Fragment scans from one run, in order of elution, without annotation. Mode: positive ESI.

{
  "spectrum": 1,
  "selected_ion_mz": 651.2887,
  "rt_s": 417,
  "peak_mz": [115.1109, 163.0768, 173.1534, 231.1981, 337.1043, 338.1062, 365.1348, 366.1383, 416.2231, 444.3878, 617.4474],
  "intensity": [11, 4, 10, 5, 100, 29, 10, 4, 3, 3, 3]
}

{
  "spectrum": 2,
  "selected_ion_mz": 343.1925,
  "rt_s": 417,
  "peak_mz": [105.0332, 106.0365, 163.0758, 164.0777, 298.2866, 306.2852, 337.8419, 341.3261],
  "intensity": [41, 5, 100, 18, 3, 3, 3, 3]
}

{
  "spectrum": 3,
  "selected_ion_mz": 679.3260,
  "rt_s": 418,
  "peak_mz": [337.1044, 338.1071, 339.1186, 365.1358, 366.1420, 367.1536, 677.4787],
  "intensity": [52, 19, 3, 100, 21, 6, 34]
}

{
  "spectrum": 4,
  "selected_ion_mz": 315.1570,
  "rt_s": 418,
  "peak_mz": [105.0336, 109.1061, 149.0597, 150.0618, 155.1055, 159.1201, 167.1079, 231.2334, 231.9565, 239.0961, 263.1280, 267.9488, 281.2415, 287.1740],
  "intensity": [55, 7, 100, 35, 8, 8, 7, 6, 7, 9, 6, 6, 7, 8]
}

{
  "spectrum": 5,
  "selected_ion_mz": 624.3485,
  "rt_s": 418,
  "peak_mz": [105.0335, 106.0367, 163.0758, 164.0787, 221.1167, 261.1057, 369.1321, 370.1370, 385.1902, 427.1749, 607.2525, 621.4392],
  "intensity": [40, 3, 100, 14, 21, 5, 18, 4, 3, 6, 5, 3]
}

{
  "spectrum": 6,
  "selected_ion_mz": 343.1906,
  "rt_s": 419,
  "peak_mz": [105.0334, 106.0370, 121.0960, 162.0781, 163.0745, 164.0763, 254.9970, 263.2022, 267.1586, 269.1837, 293.0357, 301.1331, 321.1555, 341.2647],
  "intensity": [39, 5, 5, 6, 100, 26, 6, 6, 5, 5, 5, 5, 5, 8]
}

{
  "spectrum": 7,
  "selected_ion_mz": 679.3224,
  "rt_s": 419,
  "peak_mz": [337.1059, 338.1084, 365.1359, 366.1396, 669.4489, 675.9719, 677.4886],
  "intensity": [63, 9, 100, 25, 4, 3, 4]
}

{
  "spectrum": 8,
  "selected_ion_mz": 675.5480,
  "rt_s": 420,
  "peak_mz": [133.0853, 337.1050, 338.1071, 365.1357, 366.1388, 673.5330],
  "intensity": [3, 53, 5, 100, 11, 4]
}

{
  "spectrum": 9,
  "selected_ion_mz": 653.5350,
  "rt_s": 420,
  "peak_mz": [133.0863, 177.1043, 337.1046, 338.1071, 339.1128, 340.1030, 365.1329, 645.4362],
  "intensity": [4, 3, 100, 30, 6, 3, 4, 4]
}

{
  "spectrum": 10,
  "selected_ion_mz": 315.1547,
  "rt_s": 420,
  "peak_mz": [105.0339, 106.0391, 149.0593, 150.0629, 170.1336, 190.9789, 207.1813, 223.1129, 246.0508, 296.1957, 303.1410],
  "intensity": [30, 8, 100, 34, 6, 6, 7, 6, 7, 6, 6]
}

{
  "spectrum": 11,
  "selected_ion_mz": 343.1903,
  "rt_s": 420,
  "peak_mz": [105.0330, 106.0358, 150.1003, 163.0763, 164.0809, 175.1544, 189.1643, 246.1194, 265.1540, 273.1845, 283.0281, 333.1950, 341.2566],
  "intensity": [35, 6, 5, 100, 14, 6, 5, 5, 6, 5, 5, 6, 3]
}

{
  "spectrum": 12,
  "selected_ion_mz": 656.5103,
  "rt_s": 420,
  "peak_mz": [133.0895, 333.1901, 337.1127, 338.1052, 339.1082, 421.2396, 644.9557, 645.4594, 645.9519, 653.3089, 653.4652, 653.9644, 654.4648, 654.9702],
  "intensity": [18, 27, 14, 18, 19, 14, 17, 16, 17, 18, 100, 92, 79, 48]
}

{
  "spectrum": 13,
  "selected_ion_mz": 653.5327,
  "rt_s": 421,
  "peak_mz": [133.0865, 337.1055, 338.1066, 365.1343, 366.1376, 645.4304],
  "intensity": [6, 100, 32, 5, 3, 3]
}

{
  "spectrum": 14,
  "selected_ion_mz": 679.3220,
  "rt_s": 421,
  "peak_mz": [337.1046, 338.1070, 365.1367, 366.1389, 367.1421, 676.4852, 677.4770],
  "intensity": [47, 7, 100, 17, 3, 3, 3]
}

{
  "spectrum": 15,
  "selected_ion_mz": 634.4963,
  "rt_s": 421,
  "peak_mz": [177.1075, 325.2031, 330.3125, 337.1049, 411.1263, 622.9299, 623.4615, 623.9416, 631.2444, 631.4489, 631.9528, 632.2372, 632.4553, 632.9581],
  "intensity": [20, 15, 16, 21, 15, 28, 22, 19, 72, 83, 100, 17, 82, 22]
}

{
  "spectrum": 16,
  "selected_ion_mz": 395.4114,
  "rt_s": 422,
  "peak_mz": [117.0698, 133.0878, 145.1005, 151.0939, 159.1150, 161.1326, 173.1305, 177.1131, 195.1228, 196.1231, 241.1916, 377.3238, 378.3293, 379.3372],
  "intensity": [12, 25, 27, 13, 15, 11, 16, 17, 90, 16, 12, 100, 29, 14]
}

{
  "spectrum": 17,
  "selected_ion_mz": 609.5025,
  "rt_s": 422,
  "peak_mz": [117.0879, 133.0854, 155.0948, 163.0740, 221.1174, 267.1554, 305.7497, 365.1359, 395.3680, 396.3678, 502.8011, 600.9286, 601.4253, 603.9156],
  "intensity": [23, 34, 47, 60, 41, 24, 24, 100, 86, 47, 35, 60, 58, 39]
}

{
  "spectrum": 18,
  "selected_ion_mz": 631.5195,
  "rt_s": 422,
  "peak_mz": [133.0847, 177.1106, 261.1118, 262.1126, 287.0893, 288.0872, 317.1384, 337.1010, 385.1560, 409.1219, 410.1320, 507.1972, 622.9388, 629.2360],
  "intensity": [6, 8, 29, 7, 10, 7, 7, 13, 8, 33, 11, 10, 7, 100]
}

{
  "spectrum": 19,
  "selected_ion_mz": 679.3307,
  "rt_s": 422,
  "peak_mz": [98.9735, 337.1052, 338.1093, 365.1360, 366.1387, 367.1473, 676.4578, 677.4750],
  "intensity": [3, 44, 8, 100, 27, 3, 3, 10]
}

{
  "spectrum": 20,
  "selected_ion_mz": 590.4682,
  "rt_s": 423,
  "peak_mz": [107.0536, 133.0869, 166.0891, 221.1381, 337.1036, 365.1348, 578.9095, 579.4182, 579.9042, 581.3925, 581.8932, 587.4237, 587.9280, 588.4254],
  "intensity": [9, 37, 10, 12, 19, 11, 15, 54, 13, 35, 12, 94, 100, 80]
}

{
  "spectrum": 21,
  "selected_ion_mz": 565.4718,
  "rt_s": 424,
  "peak_mz": [133.0859, 134.0885, 177.1066, 251.1243, 333.1862, 337.0893, 365.1400, 377.2167, 556.8958, 557.3967, 557.9007, 559.3754, 559.8787, 560.3777],
  "intensity": [36, 28, 12, 12, 14, 11, 15, 15, 100, 48, 53, 21, 19, 13]
}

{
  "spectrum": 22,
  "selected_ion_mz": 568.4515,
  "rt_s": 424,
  "peak_mz": [133.0873, 177.1137, 221.1395, 333.1847, 365.1438, 556.8937, 557.3981, 557.8990, 558.4013, 559.3739, 565.4114, 565.9124, 566.4152, 566.9158],
  "intensity": [11, 7, 10, 5, 6, 9, 14, 12, 6, 9, 60, 100, 35, 10]
}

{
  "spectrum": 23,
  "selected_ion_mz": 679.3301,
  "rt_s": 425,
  "peak_mz": [107.0845, 259.0864, 322.2107, 337.1049, 338.1088, 365.1352, 366.1371, 367.1412, 677.3475, 677.4718],
  "intensity": [3, 3, 4, 61, 11, 100, 28, 6, 4, 3]
}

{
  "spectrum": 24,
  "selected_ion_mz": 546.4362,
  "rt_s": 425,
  "peak_mz": [102.0662, 133.0846, 233.0787, 337.1063, 436.7797, 534.8859, 535.3856, 535.8918, 537.3615, 537.8616, 543.3982, 543.9000, 544.4027, 544.8989],
  "intensity": [10, 18, 11, 27, 11, 42, 31, 38, 46, 22, 89, 100, 45, 15]
}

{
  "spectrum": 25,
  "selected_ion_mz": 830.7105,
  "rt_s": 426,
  "peak_mz": [99.0764, 137.0581, 157.1225, 158.1310, 215.1636, 216.1682, 233.1884, 281.1382, 331.2539, 350.2730, 534.6116, 660.0421, 793.5284, 813.6008],
  "intensity": [71, 41, 57, 44, 100, 46, 49, 62, 64, 46, 44, 54, 49, 54]
}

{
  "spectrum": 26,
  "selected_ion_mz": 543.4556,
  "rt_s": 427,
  "peak_mz": [261.1051, 331.2059, 337.1039, 449.2592, 502.3066, 510.0156, 515.3481, 520.2749, 525.3707, 534.8882, 535.3882, 535.8928, 537.3793, 540.4181],
  "intensity": [26, 28, 95, 33, 41, 27, 27, 28, 31, 100, 85, 44, 27, 41]
}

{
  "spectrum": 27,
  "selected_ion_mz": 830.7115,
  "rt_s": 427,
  "peak_mz": [117.0922, 157.1209, 173.1526, 175.1309, 215.1664, 231.1640, 273.2078, 285.7575, 299.9270, 359.2267, 373.6541, 389.2938, 813.5826, 813.6177],
  "intensity": [58, 100, 53, 100, 53, 93, 67, 56, 53, 53, 51, 72, 63, 98]
}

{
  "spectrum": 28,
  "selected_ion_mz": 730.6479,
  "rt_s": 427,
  "peak_mz": [173.1526, 175.1420, 231.1952, 289.2385, 309.2188, 315.0637, 365.1308, 386.4128, 408.2994, 454.3006, 689.2801, 713.5380, 714.5502, 717.4409],
  "intensity": [62, 49, 100, 60, 37, 35, 44, 46, 36, 32, 33, 92, 60, 37]
}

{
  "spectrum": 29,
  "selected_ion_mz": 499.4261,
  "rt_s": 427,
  "peak_mz": [102.0638, 133.0848, 177.1110, 261.1064, 265.1639, 384.2343, 392.7483, 482.3459, 490.8609, 491.3610, 491.8606, 493.3353, 493.8393, 494.3434],
  "intensity": [6, 14, 9, 8, 9, 10, 8, 6, 100, 62, 20, 53, 26, 6]
}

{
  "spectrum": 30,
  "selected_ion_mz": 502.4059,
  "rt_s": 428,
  "peak_mz": [133.0861, 210.1185, 298.1673, 393.7478, 482.3343, 490.8598, 491.3631, 491.8636, 493.3366, 493.8373, 494.3357, 499.3711, 499.8737, 500.3736],
  "intensity": [22, 13, 11, 11, 15, 74, 58, 23, 90, 42, 23, 91, 100, 48]
}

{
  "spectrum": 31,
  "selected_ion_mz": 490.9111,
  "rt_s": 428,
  "peak_mz": [133.0872, 134.0847, 177.1151, 177.1653, 243.1499, 330.2476, 384.2367, 392.7463, 395.2247, 442.6715, 479.3158, 480.3131, 482.3459, 482.8587],
  "intensity": [79, 56, 63, 52, 52, 54, 100, 77, 52, 52, 52, 52, 69, 71]
}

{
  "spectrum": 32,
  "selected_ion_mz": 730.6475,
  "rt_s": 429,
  "peak_mz": [115.1104, 117.0915, 173.1534, 174.1570, 175.1328, 231.1952, 232.1997, 249.2001, 289.2365, 291.2165, 347.2783, 407.2994, 713.5424, 714.5526],
  "intensity": [31, 14, 100, 13, 12, 65, 19, 9, 30, 8, 11, 7, 41, 22]
}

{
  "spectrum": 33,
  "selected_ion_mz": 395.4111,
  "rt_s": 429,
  "peak_mz": [105.0690, 128.0627, 131.0862, 133.1010, 143.0849, 145.0992, 147.1156, 159.1158, 187.1469, 213.1637, 241.1956, 255.2139, 289.2903, 301.2871],
  "intensity": [48, 31, 37, 75, 43, 100, 33, 80, 56, 40, 32, 53, 38, 43]
}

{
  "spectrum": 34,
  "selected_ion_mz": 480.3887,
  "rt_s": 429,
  "peak_mz": [265.1637, 370.7359, 371.2358, 373.2100, 468.8450, 469.3459, 469.8459, 470.3650, 471.3198, 471.8254, 472.3221, 477.3574, 477.8588, 478.3582],
  "intensity": [20, 19, 20, 27, 63, 83, 58, 20, 97, 100, 21, 36, 34, 27]
}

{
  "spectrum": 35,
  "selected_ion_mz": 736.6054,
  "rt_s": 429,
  "peak_mz": [117.0930, 173.1536, 231.1932, 331.2136, 332.2108, 389.2456, 447.2938, 505.3358, 547.3604, 601.4127, 621.4126, 659.4790, 732.5668, 733.5729],
  "intensity": [30, 36, 32, 37, 29, 44, 39, 100, 35, 40, 36, 32, 61, 83]
}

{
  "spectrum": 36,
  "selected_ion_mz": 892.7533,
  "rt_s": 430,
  "peak_mz": [97.1014, 115.0794, 133.0855, 197.2276, 221.1447, 241.1448, 265.1701, 533.6141, 608.5869, 666.9193, 669.3243, 875.6271, 876.6386, 877.6323],
  "intensity": [18, 18, 100, 18, 26, 20, 19, 22, 19, 25, 20, 100, 62, 35]
}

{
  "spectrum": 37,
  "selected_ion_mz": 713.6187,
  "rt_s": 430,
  "peak_mz": [115.1113, 116.1152, 117.0904, 173.1539, 174.1552, 175.1326, 231.1957, 232.1972, 233.1761, 251.1862, 289.2368, 290.2425, 347.2804, 483.3631],
  "intensity": [23, 6, 6, 100, 12, 11, 51, 7, 7, 4, 11, 5, 5, 5]
}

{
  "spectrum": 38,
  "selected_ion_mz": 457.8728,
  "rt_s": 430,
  "peak_mz": [133.0853, 199.1248, 340.2041, 351.1980, 377.2215, 446.8324, 447.3305, 447.8333, 448.3269, 449.3109, 449.8112, 455.3518, 455.8452, 456.3464],
  "intensity": [12, 13, 14, 24, 13, 58, 48, 14, 14, 100, 58, 17, 11, 13]
}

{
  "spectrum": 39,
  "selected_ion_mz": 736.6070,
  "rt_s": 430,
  "peak_mz": [174.1551, 273.1657, 331.2122, 390.2616, 563.3847, 732.5685, 733.5721],
  "intensity": [28, 27, 34, 25, 46, 57, 100]
}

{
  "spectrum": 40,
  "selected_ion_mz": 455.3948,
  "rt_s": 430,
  "peak_mz": [102.0663, 133.0861, 325.2811, 329.3033, 330.2436, 340.2077, 351.2025, 446.8307, 447.3315, 447.8322, 448.3373, 449.3091, 449.8113, 450.3098],
  "intensity": [15, 14, 19, 12, 14, 18, 26, 93, 82, 14, 23, 100, 55, 15]
}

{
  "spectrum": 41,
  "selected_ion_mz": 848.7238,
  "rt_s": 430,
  "peak_mz": [89.0604, 133.0870, 177.1144, 221.1373, 261.7108, 265.1629, 285.2785, 309.1927, 329.3002, 391.1793, 831.6006, 832.6085, 833.6128, 845.4888],
  "intensity": [13, 53, 46, 22, 14, 15, 28, 14, 33, 16, 100, 39, 21, 17]
}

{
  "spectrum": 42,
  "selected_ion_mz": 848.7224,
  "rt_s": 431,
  "peak_mz": [117.0929, 131.0708, 133.0858, 177.1141, 241.2543, 285.2823, 309.1887, 329.3043, 353.2200, 461.3862, 808.0093, 831.6061, 832.6079, 833.5917],
  "intensity": [11, 13, 52, 26, 14, 27, 17, 20, 13, 12, 11, 100, 52, 15]
}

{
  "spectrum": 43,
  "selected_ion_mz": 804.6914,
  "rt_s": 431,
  "peak_mz": [97.1053, 133.0852, 141.1649, 177.1128, 192.0904, 265.1683, 441.3000, 463.3069, 560.4242, 611.4742, 736.5016, 787.5770, 788.5706, 789.5654],
  "intensity": [15, 26, 15, 21, 16, 20, 16, 17, 15, 17, 19, 100, 37, 19]
}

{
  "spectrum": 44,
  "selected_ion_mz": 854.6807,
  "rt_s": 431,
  "peak_mz": [107.0804, 125.0283, 141.1143, 170.9956, 291.1971, 307.2573, 338.1048, 365.1279, 380.1961, 417.1832, 720.3077, 850.6384, 851.6420, 852.6459],
  "intensity": [37, 37, 32, 34, 35, 46, 35, 56, 35, 35, 35, 100, 47, 35]
}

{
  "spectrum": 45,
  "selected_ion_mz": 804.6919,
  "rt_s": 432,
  "peak_mz": [117.0913, 133.0835, 177.1125, 221.1365, 223.1513, 265.1663, 285.2783, 286.2783, 309.1839, 329.3012, 353.2218, 787.5790, 788.5914, 789.5847],
  "intensity": [12, 40, 28, 21, 12, 17, 19, 14, 19, 21, 14, 100, 62, 21]
}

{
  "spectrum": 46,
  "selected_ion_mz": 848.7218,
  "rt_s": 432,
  "peak_mz": [95.0493, 133.0855, 136.0821, 164.1117, 255.8611, 289.2867, 367.1487, 377.0971, 405.0072, 545.4175, 711.4666, 807.9868, 814.2153, 831.6096],
  "intensity": [28, 27, 32, 27, 27, 27, 30, 32, 32, 31, 30, 47, 28, 100]
}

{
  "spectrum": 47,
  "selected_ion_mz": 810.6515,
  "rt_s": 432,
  "peak_mz": [147.0780, 188.1074, 273.1810, 403.4323, 411.3214, 570.3137, 640.8297, 668.6249, 780.6822, 806.6024, 807.1732, 807.6218, 808.5479, 808.6176],
  "intensity": [43, 54, 41, 41, 41, 41, 43, 48, 48, 100, 52, 75, 55, 52]
}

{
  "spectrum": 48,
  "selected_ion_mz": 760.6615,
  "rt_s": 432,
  "peak_mz": [133.0886, 177.1117, 183.2070, 221.1385, 265.1682, 285.2810, 309.1939, 329.3042, 331.6795, 398.2563, 699.5341, 743.5542, 744.5499, 745.5670],
  "intensity": [43, 14, 15, 22, 27, 25, 23, 21, 15, 18, 17, 100, 62, 27]
}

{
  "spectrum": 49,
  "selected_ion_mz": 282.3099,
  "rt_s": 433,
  "peak_mz": [109.1001, 111.0803, 111.1170, 114.0931, 121.1015, 128.1068, 135.1157, 149.1305, 181.1515, 212.2011, 223.2049, 247.2394, 265.2522, 266.2537],
  "intensity": [19, 19, 37, 34, 26, 42, 35, 26, 19, 25, 24, 93, 100, 28]
}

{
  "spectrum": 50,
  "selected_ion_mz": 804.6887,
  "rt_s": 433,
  "peak_mz": [121.0631, 177.1149, 179.9920, 197.2221, 216.8849, 217.1250, 265.1627, 285.2722, 301.1883, 475.3160, 592.3688, 595.3000, 787.5732, 802.3730],
  "intensity": [23, 21, 27, 22, 22, 20, 21, 30, 21, 22, 23, 21, 100, 24]
}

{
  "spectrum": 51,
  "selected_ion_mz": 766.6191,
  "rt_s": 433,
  "peak_mz": [259.1378, 329.1788, 337.0930, 385.3750, 411.3257, 449.2950, 505.3632, 551.2794, 738.8456, 746.5681, 762.5811, 763.5824, 764.5772, 765.0925],
  "intensity": [27, 34, 26, 27, 28, 54, 30, 27, 34, 27, 86, 100, 33, 37]
}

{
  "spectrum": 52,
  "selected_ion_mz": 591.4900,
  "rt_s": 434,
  "peak_mz": [107.0487, 133.0999, 411.3622, 412.3655, 413.3719, 429.3702, 430.3702],
  "intensity": [3, 5, 100, 22, 8, 12, 4]
}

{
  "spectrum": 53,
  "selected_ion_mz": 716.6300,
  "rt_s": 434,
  "peak_mz": [115.1141, 133.0884, 173.1526, 177.1098, 178.1181, 197.2179, 221.1377, 266.1651, 289.2256, 435.3699, 503.3104, 699.5260, 700.5364, 701.5450],
  "intensity": [19, 30, 28, 52, 14, 13, 31, 13, 18, 14, 19, 100, 68, 17]
}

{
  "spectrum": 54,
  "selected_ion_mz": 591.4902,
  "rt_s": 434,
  "peak_mz": [177.1254, 251.1226, 411.3628, 412.3651, 413.3687, 429.3676],
  "intensity": [4, 4, 100, 21, 8, 14]
}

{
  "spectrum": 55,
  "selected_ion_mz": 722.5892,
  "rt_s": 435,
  "peak_mz": [95.0901, 111.0397, 177.1096, 247.1591, 329.3086, 337.2026, 373.3424, 381.1016, 658.7451, 689.4695, 701.5179, 718.5567, 719.5602, 720.2226],
  "intensity": [37, 30, 30, 33, 45, 30, 30, 60, 31, 31, 45, 57, 100, 45]
}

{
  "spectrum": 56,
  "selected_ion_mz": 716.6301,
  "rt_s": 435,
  "peak_mz": [133.0861, 173.1518, 177.1104, 221.1387, 265.1615, 285.2793, 329.3008, 337.1004, 365.1321, 397.2415, 567.4524, 699.5285, 700.5320, 701.5383],
  "intensity": [22, 15, 18, 22, 31, 21, 18, 12, 13, 18, 12, 100, 35, 20]
}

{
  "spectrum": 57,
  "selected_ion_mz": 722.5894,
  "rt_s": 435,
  "peak_mz": [99.0170, 173.1577, 193.1225, 267.1650, 330.9125, 337.1003, 365.1340, 381.1046, 390.8611, 481.3199, 617.2452, 718.5290, 719.5520, 719.5951],
  "intensity": [56, 68, 59, 54, 54, 73, 73, 95, 54, 76, 59, 83, 100, 73]
}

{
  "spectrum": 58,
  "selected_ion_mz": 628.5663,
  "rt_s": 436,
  "peak_mz": [133.0916, 185.0876, 201.1476, 237.0623, 241.2565, 266.1618, 337.1028, 353.2523, 370.9147, 415.2541, 416.0732, 458.7777, 611.4712, 612.4802],
  "intensity": [36, 20, 17, 20, 17, 18, 18, 17, 19, 29, 17, 17, 100, 29]
}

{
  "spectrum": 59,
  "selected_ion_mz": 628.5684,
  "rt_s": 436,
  "peak_mz": [133.0853, 175.0959, 177.1115, 221.1390, 241.2504, 265.1621, 285.2766, 309.1936, 329.3039, 353.2195, 415.2533, 611.4738, 612.4757, 613.4681],
  "intensity": [19, 5, 21, 5, 6, 11, 16, 10, 17, 9, 14, 100, 40, 7]
}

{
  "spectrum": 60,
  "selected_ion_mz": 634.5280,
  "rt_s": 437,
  "peak_mz": [121.1025, 143.0838, 163.0768, 179.8907, 225.1577, 297.1682, 297.9673, 323.1502, 466.1358, 472.3159, 535.8258, 631.5060, 632.4175, 632.5262],
  "intensity": [100, 60, 53, 58, 53, 53, 68, 55, 55, 60, 55, 83, 60, 73]
}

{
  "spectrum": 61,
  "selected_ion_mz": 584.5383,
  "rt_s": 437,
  "peak_mz": [133.0889, 177.1096, 184.8848, 221.1383, 265.0213, 265.1657, 285.2768, 337.1077, 371.2250, 438.2233, 446.8180, 567.4496, 568.4501, 569.4539],
  "intensity": [18, 26, 15, 19, 15, 18, 15, 15, 22, 15, 15, 100, 28, 19]
}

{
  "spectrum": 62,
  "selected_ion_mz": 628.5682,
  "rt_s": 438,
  "peak_mz": [133.0861, 177.1117, 197.2264, 221.1362, 241.2521, 265.1625, 285.2796, 309.1877, 329.3041, 353.2157, 415.2495, 611.4717, 612.4767, 613.4746],
  "intensity": [24, 23, 6, 10, 7, 8, 15, 7, 21, 6, 18, 100, 40, 13]
}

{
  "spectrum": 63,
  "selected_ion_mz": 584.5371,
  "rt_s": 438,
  "peak_mz": [133.0855, 177.1127, 221.1403, 265.1631, 285.2774, 286.2835, 329.3012, 353.2162, 371.2263, 372.2301, 523.4176, 567.4478, 568.4490, 569.4496],
  "intensity": [12, 17, 5, 5, 17, 6, 14, 5, 22, 5, 6, 100, 33, 16]
}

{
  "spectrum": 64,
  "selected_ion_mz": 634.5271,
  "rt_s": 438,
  "peak_mz": [131.0753, 184.8927, 187.1406, 291.1021, 293.2158, 325.1960, 375.7855, 389.8198, 402.0437, 418.2982, 428.2170, 558.8155, 593.4430, 631.5143],
  "intensity": [69, 81, 66, 84, 78, 94, 72, 100, 69, 78, 78, 78, 75, 81]
}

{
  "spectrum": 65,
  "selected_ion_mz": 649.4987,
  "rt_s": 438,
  "peak_mz": [203.1431, 287.0154, 307.2670, 333.1765, 336.1480, 337.1046, 338.1083, 363.2011, 455.3556, 605.4006, 629.4207, 642.9451],
  "intensity": [3, 4, 4, 3, 4, 100, 21, 3, 4, 4, 4, 3]
}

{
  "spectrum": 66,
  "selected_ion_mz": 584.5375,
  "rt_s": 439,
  "peak_mz": [133.0856, 161.1157, 177.1116, 197.2218, 221.1375, 241.2533, 265.1659, 285.2770, 329.3047, 353.2147, 371.2240, 567.4467, 568.4482, 569.4459],
  "intensity": [23, 6, 15, 5, 12, 5, 5, 14, 14, 5, 25, 100, 42, 11]
}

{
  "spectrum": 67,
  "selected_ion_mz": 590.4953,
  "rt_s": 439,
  "peak_mz": [233.0742, 250.0806, 271.2653, 277.2147, 294.2415, 305.6660, 318.1657, 331.1728, 363.2125, 411.3550, 420.2319, 473.2450, 482.3189, 486.7917],
  "intensity": [75, 80, 59, 48, 48, 64, 48, 48, 52, 100, 59, 52, 50, 59]
}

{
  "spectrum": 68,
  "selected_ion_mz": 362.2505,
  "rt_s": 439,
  "peak_mz": [105.0336, 106.0359, 157.0303, 163.0755, 164.0780, 177.0683, 178.0765, 203.0731, 204.0786, 205.0769, 232.0760, 233.0709, 250.0865, 251.0891],
  "intensity": [36, 8, 6, 100, 20, 15, 7, 17, 17, 8, 43, 9, 49, 5]
}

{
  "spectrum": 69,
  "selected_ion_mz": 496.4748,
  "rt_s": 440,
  "peak_mz": [133.0853, 177.1114, 198.2347, 221.1376, 241.2518, 265.1599, 283.1756, 284.1749, 285.2784, 329.3020, 391.3374, 479.3959, 480.3970, 481.3993],
  "intensity": [21, 22, 3, 7, 3, 5, 32, 9, 12, 9, 5, 100, 34, 10]
}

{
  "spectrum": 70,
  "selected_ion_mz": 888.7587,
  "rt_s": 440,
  "peak_mz": [118.0934, 157.1212, 215.1675, 216.1693, 227.1370, 233.1796, 273.2020, 337.0984, 338.1124, 365.1403, 369.2982, 407.3074, 505.4034, 871.6348],
  "intensity": [56, 100, 51, 53, 62, 89, 84, 60, 56, 80, 53, 58, 56, 60]
}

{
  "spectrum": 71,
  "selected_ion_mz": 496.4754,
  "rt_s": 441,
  "peak_mz": [133.0858, 177.1117, 195.1175, 197.2259, 221.1372, 241.2509, 283.1755, 285.2781, 286.2827, 329.3040, 435.3655, 479.3952, 480.3976, 481.3981],
  "intensity": [13, 12, 3, 5, 4, 4, 25, 11, 4, 7, 3, 100, 27, 8]
}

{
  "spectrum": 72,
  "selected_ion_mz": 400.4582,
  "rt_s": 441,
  "peak_mz": [95.0851, 97.1132, 107.0825, 139.1539, 193.9329, 267.9879, 285.0621, 300.2919, 353.3961, 365.3937, 382.4046, 382.4715, 383.4102, 384.4242],
  "intensity": [18, 8, 9, 8, 8, 8, 8, 8, 8, 9, 100, 10, 20, 12]
}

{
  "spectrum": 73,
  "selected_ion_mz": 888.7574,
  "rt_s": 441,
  "peak_mz": [91.0529, 141.0695, 157.1222, 159.1402, 167.1516, 215.1623, 273.2068, 360.2219, 394.2251, 407.3115, 435.2734, 802.3459, 851.5455, 871.6496],
  "intensity": [43, 38, 100, 44, 46, 61, 62, 36, 36, 44, 39, 38, 67, 46]
}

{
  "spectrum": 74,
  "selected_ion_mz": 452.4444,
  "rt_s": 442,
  "peak_mz": [133.0853, 177.1114, 195.1220, 197.2277, 239.1490, 241.1555, 241.2510, 285.2778, 286.2811, 329.3082, 391.3348, 435.3680, 436.3707, 437.3726],
  "intensity": [28, 13, 6, 6, 43, 4, 5, 9, 5, 6, 6, 100, 28, 8]
}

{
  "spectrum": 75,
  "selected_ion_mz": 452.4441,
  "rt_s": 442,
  "peak_mz": [133.0858, 177.1119, 197.2275, 239.1491, 240.1551, 285.2785, 286.2797, 329.3060, 435.3679, 436.3701, 437.3730],
  "intensity": [24, 12, 5, 35, 3, 7, 4, 5, 100, 32, 9]
}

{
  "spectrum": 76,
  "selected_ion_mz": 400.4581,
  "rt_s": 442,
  "peak_mz": [95.0881, 125.1372, 145.0429, 168.9169, 169.1909, 175.1246, 195.0224, 297.1441, 338.3775, 343.8798, 364.3872, 382.4049, 383.4044, 384.4149],
  "intensity": [8, 9, 9, 8, 8, 10, 9, 9, 10, 10, 22, 100, 39, 10]
}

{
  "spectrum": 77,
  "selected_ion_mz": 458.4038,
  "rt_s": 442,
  "peak_mz": [93.0672, 117.0650, 135.0797, 141.1157, 143.0909, 233.0720, 235.1588, 262.0711, 300.2882, 402.2152, 419.0631, 438.3729, 439.3517, 455.8098],
  "intensity": [74, 65, 65, 71, 65, 82, 59, 59, 65, 71, 62, 100, 68, 82]
}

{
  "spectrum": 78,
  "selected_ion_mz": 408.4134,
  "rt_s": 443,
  "peak_mz": [133.0863, 141.1655, 151.0950, 177.1135, 178.1110, 195.1222, 196.1241, 197.2268, 285.2762, 347.3106, 391.3409, 392.3442, 393.3470, 405.7757],
  "intensity": [15, 4, 5, 14, 4, 39, 11, 4, 6, 4, 100, 33, 5, 5]
}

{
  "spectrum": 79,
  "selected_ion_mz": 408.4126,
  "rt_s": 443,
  "peak_mz": [133.0857, 141.1607, 151.0984, 177.1119, 181.0872, 195.1225, 196.1296, 241.2497, 285.2777, 347.3046, 389.1764, 391.3424, 392.3454, 393.3568],
  "intensity": [13, 3, 5, 7, 4, 34, 4, 4, 9, 4, 4, 100, 25, 6]
}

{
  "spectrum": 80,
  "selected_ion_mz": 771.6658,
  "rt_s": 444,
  "peak_mz": [115.1112, 117.0903, 173.1535, 174.1557, 175.1317, 231.1953, 232.1985, 233.1767, 251.1866, 289.2361, 290.2420, 291.2155, 347.2799, 367.2700],
  "intensity": [43, 19, 100, 20, 9, 70, 9, 14, 8, 25, 11, 8, 10, 8]
}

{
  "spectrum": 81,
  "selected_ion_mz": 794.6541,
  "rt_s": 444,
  "peak_mz": [226.1461, 389.2496, 773.5830, 790.6193, 791.6204],
  "intensity": [41, 50, 39, 74, 100]
}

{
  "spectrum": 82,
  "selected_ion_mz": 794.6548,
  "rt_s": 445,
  "peak_mz": [790.6146, 791.6220],
  "intensity": [93, 100]
}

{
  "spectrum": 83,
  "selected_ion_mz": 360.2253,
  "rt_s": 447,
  "peak_mz": [105.0338, 106.0353, 163.0754, 164.0793, 310.1105],
  "intensity": [33, 7, 100, 10, 4]
}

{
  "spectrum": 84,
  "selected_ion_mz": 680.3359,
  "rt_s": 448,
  "peak_mz": [337.1046, 338.1096, 339.1158, 365.1363, 366.1393, 367.1393],
  "intensity": [43, 7, 3, 100, 31, 4]
}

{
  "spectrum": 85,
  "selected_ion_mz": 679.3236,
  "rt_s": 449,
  "peak_mz": [337.1045, 337.1717, 338.1073, 339.1123, 364.4146, 365.1361, 366.1374, 367.1419, 519.7253],
  "intensity": [54, 3, 8, 4, 3, 100, 27, 4, 3]
}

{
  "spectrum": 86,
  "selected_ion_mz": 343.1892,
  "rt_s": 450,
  "peak_mz": [105.0337, 106.0364, 107.0433, 121.0960, 162.9016, 163.0758, 164.0777, 164.1270, 166.0814, 211.1666, 225.1517, 233.1601, 319.0317, 341.1534],
  "intensity": [35, 7, 6, 4, 4, 100, 13, 4, 6, 4, 4, 6, 4, 4]
}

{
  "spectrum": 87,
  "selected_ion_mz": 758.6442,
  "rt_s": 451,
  "peak_mz": [105.0330, 105.0696, 108.0806, 177.1114, 247.0685, 283.2634, 284.2702, 365.1328, 415.3436, 444.0779, 724.4869, 741.5300, 742.5375, 756.5137],
  "intensity": [9, 9, 9, 15, 9, 100, 46, 10, 15, 10, 11, 21, 10, 10]
}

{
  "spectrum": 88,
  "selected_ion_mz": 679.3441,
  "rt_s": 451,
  "peak_mz": [96.9350, 275.2785, 336.8851, 337.0402, 337.1050, 338.1076, 339.1070, 365.1364, 366.1387, 366.6957, 367.1418, 423.2783, 439.3525],
  "intensity": [3, 3, 3, 3, 65, 12, 5, 100, 33, 3, 6, 4, 3]
}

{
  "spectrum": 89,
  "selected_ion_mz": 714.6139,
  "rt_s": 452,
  "peak_mz": [116.1140, 177.0910, 177.1096, 185.1335, 227.1292, 233.1692, 283.2628, 284.2663, 374.3034, 416.3570, 697.5082, 698.5150, 705.9676, 711.8806],
  "intensity": [4, 6, 6, 4, 5, 4, 100, 17, 4, 4, 7, 7, 4, 4]
}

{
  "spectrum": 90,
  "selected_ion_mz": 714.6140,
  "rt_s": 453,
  "peak_mz": [143.0925, 177.0880, 193.1141, 205.1345, 283.2632, 284.2677, 415.3445, 499.3340, 525.0287, 578.3074, 697.5096, 698.5250, 699.5168, 712.5569],
  "intensity": [6, 9, 6, 6, 100, 24, 10, 6, 7, 9, 22, 14, 7, 6]
}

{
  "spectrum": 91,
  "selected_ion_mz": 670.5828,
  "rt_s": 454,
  "peak_mz": [125.0616, 135.0821, 135.1006, 163.0784, 177.1117, 283.2630, 284.2659, 285.2685, 415.2598, 609.4485, 653.4789, 654.4896, 655.4935, 665.4313],
  "intensity": [5, 5, 5, 6, 8, 100, 26, 12, 5, 6, 36, 11, 5, 5]
}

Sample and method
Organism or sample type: Homo sapiens
Mass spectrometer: maXis
This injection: material: skin swab
Title: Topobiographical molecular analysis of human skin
